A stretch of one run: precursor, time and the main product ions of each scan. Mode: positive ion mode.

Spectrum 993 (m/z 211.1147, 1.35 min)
strong (>30%): 98.063 86.060 70.066
medium (5-30%): 194.079 184.091 134.058 122.059 114.059 68.051
weak (<5%): 148.066 145.138 138.139 136.056 135.054 129.074 124.050 123.119 121.069 111.032 108.105 100.957 91.054 83.031 81.012 77.958 75.945 73.027 69.068 67.055 58.066 55.045 49.077 48.940 46.915 44.047 40.992

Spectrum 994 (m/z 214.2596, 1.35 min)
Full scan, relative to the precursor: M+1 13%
strong (>30%): 214.260 71.087 57.070 46.067
medium (5-30%): 211.110 196.148 126.073 123.041 116.875 112.041 111.047 109.104 108.081 105.957 101.914 100.046 98.064 97.045 96.087 95.964 94.060 91.890 86.068 85.104 84.083 81.072 77.034 72.087 70.066 67.056 63.079 62.928 55.922 55.056 54.025 43.018

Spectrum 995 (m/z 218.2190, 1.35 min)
strong (>30%): 145.080
medium (5-30%): 218.216 173.075 157.080 147.059 146.062 118.069 70.066
weak (<5%): 200.216 174.062 156.050 144.085 140.057 131.063 130.069 128.051 117.060 109.104 106.089 95.093 91.057 88.078 86.994 77.043 74.019 71.087 67.052 60.048 58.995 58.069 57.070 55.053 44.050 43.056 41.042

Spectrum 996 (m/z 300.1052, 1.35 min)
strong (>30%): 136.065 89.061
medium (5-30%): 137.071 133.089 45.034
weak (<5%): 282.295 264.283 252.270 202.069 187.110 169.085 168.114 167.035 147.032 146.066 145.082 141.050 139.112 138.071 135.925 135.082 131.052 130.068 125.065 123.061 121.049 118.066 115.094 109.102 97.033 79.056 77.021 70.066 63.010 61.011 56.050

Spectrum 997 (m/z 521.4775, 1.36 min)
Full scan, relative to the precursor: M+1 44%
strong (>30%): 420.974 418.101 411.729 394.900 394.741 394.425 392.073 277.779 262.228 250.732 248.222 237.231 232.876 231.048 216.217 211.208 209.201 198.246 198.107 196.158 194.981 193.037 184.077 183.879 183.182 180.979 178.180 177.118 146.052 138.074 137.145 136.067 123.117 121.104 89.065 85.104

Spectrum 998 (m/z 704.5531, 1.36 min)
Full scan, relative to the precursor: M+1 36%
strong (>30%): 704.552 184.079

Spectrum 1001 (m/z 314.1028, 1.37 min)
strong (>30%): 136.067 97.030
medium (5-30%): 270.067 252.127 233.752 178.085 164.061 143.016 141.108 138.860 137.059 130.066 103.025 85.099 70.066 67.075 58.067
weak (<5%): 194.967 192.887 191.074 189.049 182.060 181.108 170.829 169.087 167.841 162.149 158.054 157.080 156.023 140.062 139.907 137.992 135.121 132.045 130.931

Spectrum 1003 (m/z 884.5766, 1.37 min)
strong (>30%): 184.079
weak (<5%): 549.505

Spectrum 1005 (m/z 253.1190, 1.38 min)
strong (>30%): 253.116 245.065 236.091 197.058 185.072 157.090 154.201 133.983 124.083 119.091 117.066 110.063 105.074 98.991
medium (5-30%): 195.813 190.005 186.927 185.828 183.106 182.079 179.854 179.134 176.798 175.074 173.219 171.082 170.864 168.063 167.158 167.051 166.079 164.152 161.148 156.962 156.809 152.074

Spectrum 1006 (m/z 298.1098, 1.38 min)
strong (>30%): 136.065
weak (<5%): 97.031 75.028 61.011

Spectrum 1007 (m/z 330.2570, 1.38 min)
strong (>30%): 136.065
weak (<5%): 298.353 291.197 290.710 284.241 281.231 260.853 256.277 254.744 253.933 253.190 252.209 250.979 250.131 241.053 226.224 210.123 174.819 169.858 165.826 163.025 156.056 147.079 124.043 119.045 107.020 98.987 97.034 94.026 93.057 91.068 87.026 85.089 75.032 69.035 61.013

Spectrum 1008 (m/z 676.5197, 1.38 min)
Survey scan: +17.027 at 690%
strong (>30%): 629.583 184.081
medium (5-30%): 616.711 591.039 579.050 556.935 549.122 535.501 517.550 482.157 478.861 468.784 468.395 466.241 442.150 427.844 389.195 340.389 329.701 313.225 301.125 299.240 284.260 280.258 255.887 247.730 208.896 196.770 180.780 125.919 117.095 114.867 108.097 98.986 59.940 54.947

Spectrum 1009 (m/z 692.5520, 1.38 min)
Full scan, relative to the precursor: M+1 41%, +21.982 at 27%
strong (>30%): 692.554 184.079
weak (<5%): 551.513 125.002 86.099

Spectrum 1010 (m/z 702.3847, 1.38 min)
strong (>30%): 184.079
medium (5-30%): 692.539 561.505
weak (<5%): 125.006 86.096

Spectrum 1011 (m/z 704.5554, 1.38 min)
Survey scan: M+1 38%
strong (>30%): 704.551 184.079
weak (<5%): 86.099

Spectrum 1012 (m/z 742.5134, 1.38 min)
strong (>30%): 704.555 184.081
medium (5-30%): 601.547
weak (<5%): 683.430

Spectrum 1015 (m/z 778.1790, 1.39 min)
strong (>30%): 184.079
weak (<5%): 719.487 637.549 104.111 86.099

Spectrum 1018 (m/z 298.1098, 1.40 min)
strong (>30%): 136.067
weak (<5%): 97.031 75.028 61.012

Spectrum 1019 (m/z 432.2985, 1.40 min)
strong (>30%): 136.067
medium (5-30%): 133.087 89.061
weak (<5%): 298.353 177.120 145.040 119.038 103.025 97.030 87.047 75.030 61.010 45.033

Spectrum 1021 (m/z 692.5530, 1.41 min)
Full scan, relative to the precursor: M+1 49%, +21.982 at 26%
strong (>30%): 692.546 184.079
weak (<5%): 551.519 547.487 125.002 86.097

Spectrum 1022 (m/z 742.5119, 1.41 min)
strong (>30%): 601.537 184.077
medium (5-30%): 692.546 683.437
weak (<5%): 730.567 616.778 600.517 599.536 575.724 551.526 529.783 527.518 510.781 493.477 419.706 412.402 406.268 357.228 314.281 313.285 248.826 242.202 238.785 234.987 233.877 227.128 225.973 218.093 217.753 217.100 216.928 206.131 183.108 181.942 179.914 86.099

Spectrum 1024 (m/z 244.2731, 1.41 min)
strong (>30%): 130.069 85.104 71.090 62.065 57.071
medium (5-30%): 227.062 224.090 193.989 188.030 187.087 186.950 186.198 185.164 184.199 177.788 177.097 175.098 174.195 173.173 171.051 170.102 169.104 163.197 158.064 156.946 150.132 143.034 142.002 141.093 102.860 96.030 81.975 69.073 67.940 44.051 43.059

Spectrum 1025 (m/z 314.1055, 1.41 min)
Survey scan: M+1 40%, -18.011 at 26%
strong (>30%): 136.067 97.032
medium (5-30%): 296.337 296.093 279.238 269.704 252.140 250.098 243.052 238.086 237.031 236.080 235.961 234.119 233.241 232.092 231.764 229.253 220.125 217.162 214.859 211.075 178.082 173.221 164.058 146.099 141.106 130.066 119.973 103.024 73.101 70.068 61.014 58.069 57.050 54.013

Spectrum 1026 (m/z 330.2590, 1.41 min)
strong (>30%): 136.065 125.086 98.987
medium (5-30%): 312.132 284.257 277.154 254.182 241.966 236.752 233.284 227.179 226.277 223.002 222.804 221.759 220.749 220.034 219.107 218.905 218.224 211.112 207.027 205.218 203.967 203.099 184.178 182.020 179.153 163.102 151.051 141.099 119.028 97.016 90.063 75.034 72.058

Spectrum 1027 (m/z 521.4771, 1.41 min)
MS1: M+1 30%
strong (>30%): 503.990 497.744 486.738 437.434 387.265 385.919 385.166 379.368 377.465 376.736 375.886 375.371 374.819 371.298 367.740 365.190 364.661 357.313 348.335 327.293 323.857 321.951 321.356 291.034 283.800 233.170 220.839 211.208 211.087 135.124 99.019 95.088 83.088 81.072 71.089 67.053

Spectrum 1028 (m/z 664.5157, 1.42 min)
strong (>30%): 608.425 607.424 552.351 496.278 184.081
medium (5-30%): 561.464 551.360 523.465 495.292 456.268 452.951 452.664 371.214 364.062 362.367 361.207 354.910 353.170 338.227 335.905 288.978 280.164 277.233 275.301 275.183 265.925 263.314 223.739 209.844 197.246 185.223 185.076 177.985 168.984 167.851 156.090

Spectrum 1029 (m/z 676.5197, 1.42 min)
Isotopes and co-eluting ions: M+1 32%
strong (>30%): 676.518 535.507 184.079
medium (5-30%): 664.495 189.000
weak (<5%): 545.998 507.983 504.899 500.406 492.830 485.470 473.830 465.342 460.673 452.087 388.017 386.079 374.413 364.425 337.876 331.402 304.965 302.115 246.096 245.217 240.994 236.095 229.114 222.092 211.966 180.778 171.802 144.906 127.979 116.100 114.941

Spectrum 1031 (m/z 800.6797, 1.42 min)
strong (>30%): 184.077
medium (5-30%): 782.610 741.463 678.555 343.794 195.837 186.081 146.987
weak (<5%): 661.487 659.526 655.040 650.588 649.320 647.487 645.247 643.663 531.356 436.685 434.878 421.671 404.200 323.812 303.923 299.050 268.033 261.718 250.033 246.060 236.966 229.864 199.062 196.979 192.171 185.076 182.096 173.875

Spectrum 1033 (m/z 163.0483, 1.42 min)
strong (>30%): 130.069 117.060 45.036
medium (5-30%): 146.028 135.057 132.082 120.090 115.057 106.070 105.077 103.056 95.063 93.059 92.051 91.057 84.083 80.050 77.042 57.072 54.039 41.039
weak (<5%): 118.025 116.092 100.988 96.107 94.064 90.051 83.953 82.051 71.940 61.011 56.082 55.054 53.037 44.904 44.052

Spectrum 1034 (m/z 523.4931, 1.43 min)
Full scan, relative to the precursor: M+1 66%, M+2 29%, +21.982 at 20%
strong (>30%): 523.490 449.032 310.740 304.374 302.304 289.958 287.322 282.273 281.188 280.959 270.184 269.960 269.699 265.096 251.819 239.241 223.775 212.824 211.214 201.999 201.173 196.991 191.896 189.805 187.824 177.127 173.086 170.816 169.981 166.978 158.814 155.106 153.197 95.088 83.086 81.073

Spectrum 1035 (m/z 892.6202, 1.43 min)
strong (>30%): 184.077
medium (5-30%): 883.266 864.058 837.565 815.124 751.593 702.228 682.254 621.708 590.782 590.448 571.680 538.327 489.066 488.814 485.517 482.190 451.152 450.660 425.854 354.952 352.816 334.929 298.149 297.003 270.274 234.167 227.757 227.217 224.787 220.023 219.111 185.076 128.078 104.865 80.892

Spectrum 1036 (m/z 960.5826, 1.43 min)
strong (>30%): 298.101
medium (5-30%): 892.663 719.426 718.544 715.508 715.267 617.210 473.521 412.958 409.948 409.319 408.804 407.229 407.093 406.209 401.014 375.831 375.151 373.397 372.770 368.786 366.138 364.827 361.386 358.051 356.726 356.224 355.720 349.377 347.307 344.772 253.870 136.060 98.014 76.908 50.996

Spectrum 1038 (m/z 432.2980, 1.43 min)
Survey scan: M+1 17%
strong (>30%): 133.092 89.061
medium (5-30%): 415.266 221.159 177.122 131.076 117.091 87.047 45.035
weak (<5%): 327.210 318.962 311.050 301.874 290.023 277.161 274.298 274.035 265.181 261.836 249.003 243.207 239.924 229.885 220.889 218.822 218.230 215.063 184.852 184.077 181.011 179.119 175.115 172.134 161.113 149.888 122.064

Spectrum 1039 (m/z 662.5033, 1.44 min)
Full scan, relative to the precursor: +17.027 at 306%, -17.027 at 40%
strong (>30%): 521.480 184.081
medium (5-30%): 327.889 320.359 309.174 307.080 304.191 294.277 290.945 270.240 263.869 248.084 247.263 238.232 234.188 224.928 214.894 211.204 210.994 210.804 209.221 203.767 203.171 200.126 195.198 192.843 186.158 175.107 165.119 153.123 152.010 149.036 145.972 145.843 133.088 59.049

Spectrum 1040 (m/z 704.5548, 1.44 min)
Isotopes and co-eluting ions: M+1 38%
strong (>30%): 704.555 184.081

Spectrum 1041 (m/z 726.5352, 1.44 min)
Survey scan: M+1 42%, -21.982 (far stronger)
strong (>30%): 704.555 184.081
medium (5-30%): 726.542 667.451
weak (<5%): 585.524 543.456

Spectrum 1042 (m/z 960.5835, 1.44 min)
strong (>30%): 726.527 298.113
medium (5-30%): 928.647 911.506 873.441 827.312 800.223 788.992 780.410 751.439 667.465 653.801 630.655 543.450 532.578 492.042 488.212 449.911 438.764 401.763 401.031 399.153 395.727 394.372 392.746 370.224 291.063 289.019 286.016 186.217 185.972 184.077 136.064 115.876 90.106 53.945

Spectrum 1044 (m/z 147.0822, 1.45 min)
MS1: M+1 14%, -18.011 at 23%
strong (>30%): 88.041 60.046
medium (5-30%): 102.059 87.057 85.029 70.030 64.930 59.013 44.050 43.018
weak (<5%): 133.964 130.034 119.064 113.027 92.053 91.058 84.047 77.041 65.038 56.051

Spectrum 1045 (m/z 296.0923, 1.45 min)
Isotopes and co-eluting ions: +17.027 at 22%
strong (>30%): 164.096 149.029 136.062 103.024 57.035
medium (5-30%): 296.095 237.066 179.074 178.081 174.105 169.990 168.975 167.810 165.891 165.054 164.897 163.830 162.959 162.068 161.141 161.034 150.081 148.065 143.019 135.034 133.934 133.082 132.101 130.040 88.041 87.049 85.028 75.029 61.011 59.048 45.036

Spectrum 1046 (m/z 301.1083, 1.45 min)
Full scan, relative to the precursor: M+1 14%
strong (>30%): 137.065 136.067
medium (5-30%): 150.062 138.073 120.041 97.027 77.026 63.010
weak (<5%): 221.860 194.085 193.101 191.955 184.820 183.887 172.909 172.787 164.951 163.111 159.096 157.073 152.905 151.889 149.037 148.032 147.035 130.071 120.868 119.041 98.035 94.067 89.120 78.028 75.029 70.038 61.010 40.062

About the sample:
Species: Homo sapiens
MS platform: ABI Sciex 6600 TripleTOF
Preparation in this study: Cells extracted with acetonitrile:methanol:water 2:2:1 with labeled internal standards, homogenized, sonicated, dried, reconstituted in 50% acetonitrile; HILIC (BEH Amide) UPLC with TripleTOF 6600 IDA, positive mode.
Strain: MCF-7
Genotype: wild type
Material: breast cancer cells
This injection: chromatography: Reversed phase; ACQUITY UPLC BEH Amide (100 x 2.1mm,1.7um)
Data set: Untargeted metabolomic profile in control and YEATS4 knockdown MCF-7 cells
